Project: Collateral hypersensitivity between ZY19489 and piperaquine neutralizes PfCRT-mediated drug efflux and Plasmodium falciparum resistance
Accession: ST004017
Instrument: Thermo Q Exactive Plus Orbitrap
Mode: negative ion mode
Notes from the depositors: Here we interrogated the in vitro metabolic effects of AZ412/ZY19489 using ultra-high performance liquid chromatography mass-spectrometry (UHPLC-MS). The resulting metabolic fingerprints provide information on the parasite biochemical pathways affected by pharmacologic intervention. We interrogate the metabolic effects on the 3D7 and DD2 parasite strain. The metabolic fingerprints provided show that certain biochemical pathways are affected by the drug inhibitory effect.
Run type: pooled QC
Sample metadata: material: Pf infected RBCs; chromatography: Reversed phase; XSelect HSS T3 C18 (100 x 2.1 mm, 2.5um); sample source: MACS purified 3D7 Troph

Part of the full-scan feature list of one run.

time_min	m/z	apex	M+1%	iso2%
0.36	219.144	8.1e4	-	-
0.67	219.144	7.7e4	-	-
0.74	219.144	8.6e4	-	-
0.85	187.010	9.5e4	-	-
0.86	201.026	3.9e5	7	15
0.86	202.027	5.5e4	-	-
0.88	308.209	3.7e5	14	-
0.90	283.029	7.1e4	-	-
0.91	127.002	4.9e5	-	-
0.91	276.992	5.5e4	-	-
0.92	209.005	3.8e5	8	-
0.93	141.034	5.8e4	-	-
1.01	141.029	6.9e4	-	-
1.02	141.005	7.4e4	-	-
1.06	248.187	1.1e5	-	-
1.10	306.982	9.3e4	-	-
1.11	141.005	8.4e4	-	-
1.12	388.986	1.0e5	-	-
1.12	141.000	9.8e4	-	-
1.12	141.034	9.2e4	-	-
1.12	470.989	8.3e4	-	-
1.12	140.972	7.2e4	-	-
1.14	455.015	1.8e5	-	-
1.15	568.011	1.0e5	-	-
1.15	336.972	9.7e4	-	-
1.15	145.098	6.4e4	-	-
1.17	715.041	5.0e5	20	5
1.17	731.015	3.7e5	22	7
1.17	373.012	3.4e5	11	-
1.17	797.044	2.5e5	21	-
1.17	537.018	1.6e5	15	-
1.17	582.982	1.5e5	18	15
1.17	664.985	1.3e5	20	15
1.17	415.059	8.2e4	-	-
1.17	716.999	6.1e4	-	-
1.18	238.995	4.9e5	7	-
1.18	649.011	4.8e5	22	7
1.18	291.008	4.8e5	-	-
1.18	169.049	3.3e5	-	-
1.18	127.997	2.1e5	-	-
